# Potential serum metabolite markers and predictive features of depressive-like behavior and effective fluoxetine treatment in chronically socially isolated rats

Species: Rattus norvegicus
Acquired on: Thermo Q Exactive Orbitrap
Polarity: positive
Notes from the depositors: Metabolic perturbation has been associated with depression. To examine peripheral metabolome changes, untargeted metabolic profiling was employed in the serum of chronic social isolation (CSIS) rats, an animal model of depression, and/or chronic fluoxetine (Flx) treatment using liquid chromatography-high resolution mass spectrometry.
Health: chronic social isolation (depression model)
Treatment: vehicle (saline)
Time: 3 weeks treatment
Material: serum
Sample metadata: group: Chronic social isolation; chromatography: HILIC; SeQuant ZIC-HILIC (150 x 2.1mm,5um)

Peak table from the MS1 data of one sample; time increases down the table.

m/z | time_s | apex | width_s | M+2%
302.134 | 1006 | 1.1e6 | 13 | -
221.149 | 1006 | 5.1e5 | 13 | -
209.128 | 1006 | 4.1e5 | 13 | -
242.641 | 1006 | 2.0e5 | 16 | -
178.058 | 1006 | 6.3e4 | 26 | -
183.988 | 1006 | 2.4e4 | 13 | -
179.128 | 1009 | 7.2e5 | 20 | -
357.249 | 1009 | 5.2e5 | 16 | -
83.052 | 1009 | 1.0e5 | 53 | -
786.596 | 1009 | 4.2e4 | 46 | -
156.101 | 1009 | 3.7e4 | 43 | -
130.065 | 1009 | 3.4e4 | 243 | -
166.097 | 1009 | 2.9e4 | 125 | -
171.076 | 1009 | 2.5e4 | 33 | -
147.117 | 1013 | 9.6e5 | 16 | -
227.113 | 1013 | 8.4e5 | 13 | -
130.091 | 1013 | 7.0e5 | 13 | -
130.080 | 1013 | 6.4e5 | 13 | -
130.093 | 1013 | 3.0e5 | 13 | -
147.103 | 1013 | 2.8e5 | 16 | -
67.042 | 1013 | 2.3e5 | 151 | -
130.078 | 1013 | 1.6e5 | 16 | -
147.094 | 1013 | 1.3e5 | 13 | -
249.095 | 1013 | 1.3e5 | 13 | -
301.231 | 1013 | 8.5e4 | 13 | -
203.150 | 1013 | 4.8e4 | 30 | -
499.251 | 1013 | 4.1e4 | 13 | -
210.057 | 1013 | 3.6e4 | 46 | -
191.076 | 1016 | 1.3e6 | 16 | -
293.217 | 1016 | 1.2e6 | 13 | -
169.094 | 1016 | 7.7e5 | 16 | -
112.075 | 1016 | 6.5e5 | 16 | -
154.123 | 1016 | 4.4e5 | 13 | -
131.083 | 1016 | 4.1e5 | 13 | -
101.107 | 1016 | 3.8e5 | 13 | -
102.091 | 1016 | 3.8e5 | 43 | -
90.094 | 1016 | 3.3e5 | 13 | -
399.143 | 1016 | 3.0e5 | 16 | -
359.163 | 1016 | 2.5e5 | 16 | -
136.100 | 1016 | 2.4e5 | 13 | -
347.136 | 1016 | 2.2e5 | 16 | -
111.091 | 1016 | 2.0e5 | 16 | -
315.199 | 1016 | 2.0e5 | 13 | -
369.248 | 1016 | 1.8e5 | 20 | -
524.370 | 1016 | 1.8e5 | 23 | -
247.037 | 1016 | 1.8e5 | 16 | -
272.171 | 1016 | 1.3e5 | 13 | -
527.250 | 1016 | 1.2e5 | 13 | -
154.130 | 1016 | 1.0e5 | 13 | -
113.060 | 1016 | 7.9e4 | 13 | -
369.118 | 1016 | 7.6e4 | 16 | -
337.181 | 1016 | 6.8e4 | 16 | -
171.112 | 1016 | 6.3e4 | 13 | -
315.187 | 1016 | 5.9e4 | 13 | -
242.058 | 1016 | 5.8e4 | 16 | -
782.566 | 1016 | 5.7e4 | 33 | -
222.085 | 1016 | 5.3e4 | 345 | -
85.078 | 1016 | 4.4e4 | 13 | -
231.065 | 1016 | 4.2e4 | 13 | -
82.065 | 1016 | 4.1e4 | 26 | -
207.050 | 1016 | 4.0e4 | 16 | -
127.086 | 1016 | 3.9e4 | 89 | -
497.341 | 1016 | 3.6e4 | 33 | -
77.070 | 1016 | 3.4e4 | 286 | -
808.581 | 1016 | 2.9e4 | 23 | -
96.057 | 1016 | 2.7e4 | 73 | -
309.165 | 1019 | 8.1e5 | 23 | -
83.069 | 1019 | 9.7e4 | 66 | -
184.108 | 1019 | 6.3e4 | 13 | -
173.128 | 1019 | 5.0e4 | 43 | -
811.600 | 1019 | 4.0e4 | 62 | -
199.090 | 1019 | 3.9e4 | 16 | -
152.026 | 1019 | 3.8e4 | 119 | -
82.052 | 1019 | 3.8e4 | 43 | -
154.086 | 1019 | 3.6e4 | 122 | -
212.095 | 1019 | 3.1e4 | 33 | -
108.057 | 1019 | 2.9e4 | 99 | -
83.075 | 1019 | 2.8e4 | 66 | -
119.060 | 1019 | 2.6e4 | 109 | -
255.133 | 1019 | 2.4e4 | 30 | -
133.032 | 1019 | 2.4e4 | 59 | -
351.211 | 1023 | 1.2e5 | 20 | -
291.154 | 1023 | 3.8e4 | 26 | -
205.154 | 1026 | 6.5e5 | 13 | -
123.594 | 1026 | 3.9e5 | 13 | -
268.162 | 1026 | 1.1e5 | 13 | -
229.154 | 1026 | 9.5e4 | 13 | -
247.178 | 1026 | 6.4e4 | 13 | -
117.102 | 1026 | 4.8e4 | 13 | -
152.036 | 1026 | 2.9e4 | 145 | -
546.351 | 1026 | 2.5e4 | 26 | -
130.122 | 1026 | 2.4e4 | 223 | -
275.207 | 1026 | 2.3e4 | 13 | -
74.096 | 1029 | 1.7e6 | 49 | -
132.102 | 1029 | 1.3e6 | 168 | -
128.070 | 1029 | 8.3e5 | 23 | -
114.066 | 1029 | 6.6e5 | 151 | -
146.081 | 1029 | 4.8e5 | 79 | -
141.113 | 1029 | 3.4e5 | 72 | -
263.111 | 1029 | 3.0e5 | 13 | -
121.068 | 1029 | 2.7e5 | 13 | -
187.144 | 1029 | 1.2e5 | 13 | -
260.196 | 1029 | 1.2e5 | 16 | -
204.134 | 1029 | 1.1e5 | 13 | -
90.976 | 1029 | 9.9e4 | 23 | -
188.115 | 1029 | 6.6e4 | 13 | -
279.154 | 1029 | 6.4e4 | 20 | -
123.091 | 1029 | 4.5e4 | 119 | -
144.081 | 1029 | 3.2e4 | 138 | -
75.057 | 1029 | 3.0e4 | 20 | -
168.113 | 1029 | 2.5e4 | 13 | -
279.202 | 1033 | 5.6e4 | 13 | -
159.112 | 1033 | 3.8e4 | 69 | -
167.089 | 1033 | 2.6e4 | 33 | -
265.186 | 1036 | 6.1e5 | 13 | -
164.074 | 1036 | 5.4e5 | 13 | -
144.138 | 1036 | 4.9e5 | 16 | -
177.061 | 1036 | 4.7e5 | 20 | -
155.079 | 1036 | 3.3e5 | 16 | -
134.094 | 1036 | 2.1e5 | 13 | -
319.105 | 1036 | 1.0e5 | 13 | -
233.021 | 1036 | 9.7e4 | 16 | -
97.076 | 1036 | 9.5e4 | 283 | -
83.068 | 1036 | 8.1e4 | 36 | -
117.067 | 1036 | 6.3e4 | 20 | -
309.150 | 1036 | 5.9e4 | 13 | -
81.042 | 1036 | 3.5e4 | 181 | -
520.507 | 1036 | 3.1e4 | 171 | -
153.102 | 1036 | 2.6e4 | 86 | -
135.087 | 1036 | 2.5e4 | 89 | -
189.151 | 1039 | 5.3e5 | 13 | -
190.157 | 1039 | 4.5e5 | 16 | -
189.152 | 1039 | 4.4e5 | 13 | -
189.148 | 1039 | 1.7e5 | 13 | -
116.066 | 1039 | 8.2e4 | 13 | -
331.132 | 1039 | 8.2e4 | 13 | -
146.117 | 1039 | 2.9e4 | 79 | -
165.102 | 1039 | 2.3e4 | 184 | -
68.049 | 1039 | 2.3e4 | 26 | -
211.141 | 1042 | 9.7e4 | 16 | -
92.110 | 1042 | 2.7e4 | 237 | -
83.077 | 1042 | 2.4e4 | 23 | -
133.063 | 1042 | 2.3e4 | 89 | -
255.003 | 1042 | 2.3e4 | 16 | -
153.113 | 1046 | 2.5e5 | 17 | -
244.128 | 1046 | 1.5e5 | 16 | -
126.018 | 1046 | 5.1e4 | 467 | -
136.087 | 1049 | 3.5e4 | 17 | -
171.076 | 1049 | 2.2e4 | 73 | -
129.102 | 1052 | 3.0e5 | 23 | -
76.039 | 1052 | 2.2e5 | 43 | -
213.098 | 1052 | 8.3e4 | 17 | -
164.091 | 1052 | 5.7e4 | 102 | -
112.099 | 1052 | 5.0e4 | 13 | -
75.057 | 1052 | 2.7e4 | 250 | -
223.106 | 1052 | 2.6e4 | 105 | -
88.076 | 1056 | 1.0e6 | 158 | -
195.160 | 1056 | 8.0e4 | 23 | -
200.128 | 1056 | 2.4e4 | 207 | -
128.070 | 1059 | 7.4e5 | 30 | -
260.171 | 1059 | 6.7e4 | 16 | -
74.060 | 1062 | 7.4e5 | 372 | -
144.982 | 1062 | 6.1e5 | 73 | -
163.107 | 1062 | 3.8e5 | 16 | -
60.045 | 1062 | 2.3e5 | 20 | -
207.071 | 1062 | 4.0e4 | 13 | -
100.079 | 1062 | 3.7e4 | 50 | -
164.107 | 1062 | 2.2e4 | 191 | -
86.023 | 1062 | 2.2e4 | 151 | -
130.159 | 1065 | 4.9e5 | 63 | -
170.165 | 1065 | 4.0e5 | 13 | -
246.133 | 1065 | 6.4e4 | 63 | -
238.082 | 1065 | 3.0e4 | 125 | -
174.081 | 1065 | 2.4e4 | 273 | -
140.082 | 1065 | 2.3e4 | 220 | -
100.078 | 1065 | 2.2e4 | 36 | -
172.058 | 1065 | 2.2e4 | 30 | -
637.375 | 1065 | 2.2e4 | 13 | -
88.050 | 1072 | 4.1e4 | 573 | -
151.625 | 1075 | 4.4e5 | 20 | -
189.134 | 1075 | 2.9e5 | 16 | -
295.149 | 1075 | 2.0e5 | 26 | -
302.243 | 1075 | 3.7e4 | 16 | -
317.131 | 1075 | 2.9e4 | 46 | -
632.814 | 1075 | 2.4e4 | 36 | -
138.066 | 1075 | 2.4e4 | 217 | -
146.165 | 1082 | 7.3e5 | 73 | -
60.056 | 1082 | 3.8e5 | 96 | -
146.081 | 1082 | 3.4e5 | 56 | -
141.113 | 1082 | 3.2e5 | 33 | -
83.052 | 1082 | 8.5e4 | 20 | -
83.068 | 1082 | 6.5e4 | 43 | -
187.107 | 1082 | 2.9e4 | 73 | -
225.196 | 1082 | 2.2e4 | 145 | -
114.091 | 1085 | 2.4e5 | 270 | -
353.128 | 1085 | 1.6e5 | 16 | -
238.089 | 1085 | 7.5e4 | 240 | -
189.073 | 1085 | 6.1e4 | 66 | -
233.087 | 1085 | 3.3e4 | 13 | -
143.081 | 1085 | 2.8e4 | 270 | -
221.092 | 1085 | 2.6e4 | 213 | -
759.569 | 1085 | 2.4e4 | 214 | -
136.048 | 1085 | 2.2e4 | 118 | -
331.147 | 1089 | 8.1e5 | 13 | -
232.140 | 1089 | 5.9e5 | 13 | -
291.154 | 1089 | 5.1e5 | 13 | -
317.179 | 1089 | 1.3e5 | 13 | -
273.144 | 1089 | 1.0e5 | 13 | -
64.016 | 1092 | 9.3e5 | 26 | -
139.098 | 1092 | 5.8e5 | 20 | -
122.071 | 1092 | 7.1e4 | 20 | -
206.152 | 1108 | 9.0e5 | 23 | -
202.191 | 1108 | 5.8e4 | 10 | -
242.102 | 1108 | 3.6e4 | 286 | -
254.093 | 1108 | 3.3e4 | 145 | -
168.076 | 1108 | 2.7e4 | 438 | -
161.128 | 1112 | 8.9e4 | 16 | -
64.016 | 1118 | 9.3e5 | 43 | -
141.113 | 1118 | 2.8e5 | 13 | -
206.073 | 1118 | 2.9e4 | 213 | -
150.055 | 1118 | 2.8e4 | 217 | -
232.117 | 1118 | 2.6e4 | 184 | -
77.091 | 1118 | 2.4e4 | 332 | -
83.073 | 1118 | 2.1e4 | 92 | -
112.039 | 1118 | 2.1e4 | 349 | -
90.055 | 1122 | 1.1e6 | 95 | -
156.149 | 1122 | 2.7e5 | 13 | -
113.107 | 1122 | 7.6e4 | 20 | -
91.095 | 1122 | 3.8e4 | 503 | -
176.113 | 1122 | 2.7e4 | 223 | -
140.107 | 1122 | 2.6e4 | 289 | -
83.071 | 1122 | 2.4e4 | 66 | -
130.134 | 1125 | 3.4e5 | 16 | -
172.144 | 1125 | 4.3e4 | 30 | -
126.102 | 1128 | 7.1e5 | 16 | -
117.138 | 1128 | 2.1e5 | 33 | -
173.115 | 1128 | 3.3e4 | 13 | -
122.060 | 1128 | 2.3e4 | 414 | -
213.983 | 1128 | 2.2e4 | 135 | -
109.076 | 1131 | 2.0e5 | 20 | -
180.065 | 1131 | 4.5e4 | 279 | -
202.191 | 1131 | 2.7e4 | 13 | -
146.165 | 1135 | 8.8e5 | 111 | -
90.091 | 1135 | 7.4e5 | 223 | -
144.982 | 1135 | 6.5e5 | 69 | -
128.070 | 1135 | 5.0e5 | 33 | -
76.039 | 1135 | 1.9e5 | 82 | -
61.029 | 1135 | 1.9e5 | 429 | -
135.003 | 1135 | 1.5e5 | 98 | -
80.948 | 1135 | 6.7e4 | 108 | -
250.177 | 1135 | 5.7e4 | 138 | -
107.967 | 1135 | 4.9e4 | 95 | -
201.990 | 1135 | 3.6e4 | 98 | -
164.920 | 1135 | 3.1e4 | 79 | -
270.977 | 1135 | 3.0e4 | 138 | -
118.086 | 1138 | 1.7e6 | 39 | -
207.057 | 1138 | 7.7e5 | 889 | -
226.080 | 1138 | 6.0e5 | 570 | -
130.159 | 1138 | 5.8e5 | 46 | -
141.113 | 1138 | 3.2e5 | 85 | -
252.125 | 1138 | 8.4e4 | 13 | -
152.070 | 1138 | 7.1e4 | 546 | -
239.097 | 1138 | 5.5e4 | 128 | -
172.152 | 1138 | 5.1e4 | 171 | -
83.080 | 1138 | 4.4e4 | 36 | -
100.079 | 1138 | 3.5e4 | 62 | -
81.047 | 1138 | 3.2e4 | 29 | -
209.946 | 1138 | 2.9e4 | 102 | -
174.112 | 1138 | 2.6e4 | 141 | -
224.065 | 1138 | 2.5e4 | 161 | -
152.082 | 1138 | 2.2e4 | 79 | -
137.987 | 1138 | 2.2e4 | 151 | -
133.086 | 1138 | 2.1e4 | 167 | -
129.138 | 1141 | 1.6e5 | 233 | -
90.976 | 1144 | 1.8e5 | 339 | -
125.107 | 1144 | 1.2e5 | 870 | -
158.964 | 1144 | 9.9e4 | 154 | -
143.154 | 1144 | 4.1e4 | 20 | -
216.123 | 1144 | 3.6e4 | 381 | -
148.097 | 1144 | 3.4e4 | 276 | -
128.062 | 1144 | 3.2e4 | 88 | -
879.940 | 1144 | 3.2e4 | 23 | -
126.128 | 1144 | 2.7e4 | 62 | -
208.133 | 1144 | 2.2e4 | 210 | -
225.086 | 1148 | 2.3e5 | 632 | -
147.168 | 1148 | 6.4e4 | 174 | -
112.112 | 1148 | 6.4e4 | 214 | -
317.217 | 1148 | 5.4e4 | 20 | -
83.040 | 1148 | 4.3e4 | 20 | -
216.922 | 1148 | 3.5e4 | 144 | -
376.320 | 1148 | 2.7e4 | 223 | -
188.175 | 1151 | 1.3e6 | 13 | -
874.196 | 1151 | 1.3e5 | 23 | -
212.149 | 1151 | 8.2e4 | 754 | -
227.083 | 1151 | 7.5e4 | 570 | -
241.081 | 1151 | 2.5e4 | 158 | -
123.055 | 1154 | 7.3e5 | 309 | -
171.149 | 1154 | 4.5e5 | 602 | -
874.697 | 1154 | 2.3e5 | 26 | -
874.446 | 1154 | 2.2e5 | 26 | -
880.193 | 1154 | 3.3e4 | 23 | -
155.081 | 1154 | 2.8e4 | 269 | -
132.987 | 1154 | 2.6e4 | 85 | -
117.102 | 1154 | 2.4e4 | 135 | -
144.982 | 1167 | 6.4e5 | 33 | -
226.951 | 1167 | 9.3e4 | 220 | -
252.126 | 1167 | 4.5e4 | 13 | -
218.186 | 1167 | 2.4e4 | 13 | -
178.086 | 1171 | 2.7e4 | 217 | -
238.082 | 1171 | 2.6e4 | 82 | -
61.029 | 1177 | 1.9e5 | 46 | -
131.129 | 1177 | 5.0e4 | 13 | -
126.091 | 1177 | 4.3e4 | 131 | -
112.081 | 1177 | 4.3e4 | 13 | -
128.082 | 1177 | 3.6e4 | 246 | -
351.181 | 1177 | 3.2e4 | 13 | -
114.066 | 1180 | 6.5e5 | 33 | -
84.057 | 1180 | 4.7e5 | 85 | -
128.070 | 1180 | 4.6e5 | 49 | -
113.084 | 1180 | 2.8e5 | 10 | -
102.055 | 1180 | 2.7e5 | 46 | -
112.083 | 1180 | 1.6e5 | 16 | -
76.039 | 1180 | 1.6e5 | 286 | -
217.033 | 1180 | 9.1e4 | 16 | -
161.128 | 1180 | 3.8e4 | 16 | -
257.303 | 1180 | 2.3e4 | 158 | -
129.104 | 1180 | 2.1e4 | 125 | -
130.159 | 1184 | 5.2e5 | 29 | -
83.058 | 1184 | 4.1e5 | 33 | -
215.035 | 1184 | 2.3e5 | 16 | -
79.029 | 1184 | 2.3e5 | 88 | -
136.087 | 1184 | 2.2e5 | 13 | -
285.088 | 1184 | 1.6e5 | 13 | -
158.096 | 1184 | 7.2e4 | 250 | -
134.069 | 1184 | 6.9e4 | 16 | -
68.049 | 1184 | 5.9e4 | 13 | -
82.052 | 1184 | 3.9e4 | 16 | -
238.115 | 1184 | 3.8e4 | 583 | -
123.091 | 1184 | 3.7e4 | 75 | -
137.071 | 1184 | 3.2e4 | 556 | -
198.004 | 1184 | 2.4e4 | 161 | -
145.049 | 1184 | 2.4e4 | 246 | -
188.175 | 1187 | 1.4e6 | 16 | -
240.101 | 1187 | 3.0e4 | 39 | -
96.057 | 1187 | 2.6e4 | 26 | -
103.123 | 1193 | 6.1e4 | 16 | -
230.211 | 1193 | 4.9e4 | 639 | -
332.947 | 1193 | 2.1e4 | 20 | -
240.207 | 1197 | 2.9e4 | 13 | -
84.057 | 1200 | 3.9e5 | 16 | -
222.055 | 1200 | 2.8e5 | 43 | -
180.044 | 1200 | 2.2e5 | 43 | -
159.149 | 1200 | 1.0e5 | 13 | -
213.018 | 1200 | 1.0e5 | 43 | -
167.019 | 1200 | 5.8e4 | 33 | -
212.032 | 1200 | 5.7e4 | 33 | -
312.942 | 1200 | 5.1e4 | 46 | -
227.044 | 1200 | 5.0e4 | 49 | -
340.996 | 1200 | 4.9e4 | 36 | -
200.023 | 1200 | 4.1e4 | 39 | -
200.034 | 1200 | 4.0e4 | 53 | -
241.049 | 1200 | 3.5e4 | 53 | -
134.081 | 1200 | 2.4e4 | 269 | -
181.039 | 1200 | 2.3e4 | 56 | -
256.263 | 1200 | 2.3e4 | 79 | -
140.001 | 1203 | 2.0e5 | 39 | -
227.033 | 1203 | 1.7e5 | 43 | -
296.970 | 1203 | 1.5e5 | 30 | -
143.997 | 1203 | 4.1e4 | 43 | -
167.004 | 1203 | 3.8e4 | 30 | -
102.535 | 1203 | 3.4e4 | 33 | -
154.005 | 1203 | 2.9e4 | 56 | -
139.018 | 1207 | 1.5e6 | 43 | -
125.986 | 1207 | 7.3e5 | 26 | -
132.102 | 1207 | 7.3e5 | 13 | -
114.066 | 1207 | 5.2e5 | 16 | -
122.547 | 1207 | 3.8e5 | 20 | -
102.034 | 1207 | 3.6e5 | 43 | -
171.005 | 1207 | 2.3e5 | 39 | -
97.991 | 1207 | 1.9e5 | 36 | -
186.018 | 1207 | 1.8e5 | 49 | -
186.007 | 1207 | 1.0e5 | 33 | -
168.010 | 1207 | 6.7e4 | 43 | -
84.959 | 1207 | 6.1e4 | 43 | -
326.930 | 1207 | 3.2e4 | 30 | -
143.011 | 1207 | 3.2e4 | 33 | -
310.986 | 1207 | 2.8e4 | 26 | -
184.003 | 1207 | 2.7e4 | 56 | -
269.959 | 1207 | 2.3e4 | 26 | -
98.975 | 1207 | 2.2e4 | 26 | -
174.160 | 1210 | 6.8e4 | 30 | -
255.943 | 1210 | 5.7e4 | 30 | -
167.020 | 1210 | 5.5e4 | 39 | -
220.934 | 1210 | 4.9e4 | 72 | -
299.970 | 1210 | 4.2e4 | 33 | -
81.520 | 1210 | 3.4e4 | 39 | -
111.039 | 1210 | 3.2e4 | 30 | -
323.930 | 1210 | 2.5e4 | 26 | -
147.149 | 1213 | 6.9e4 | 20 | -
125.981 | 1213 | 3.8e4 | 26 | -
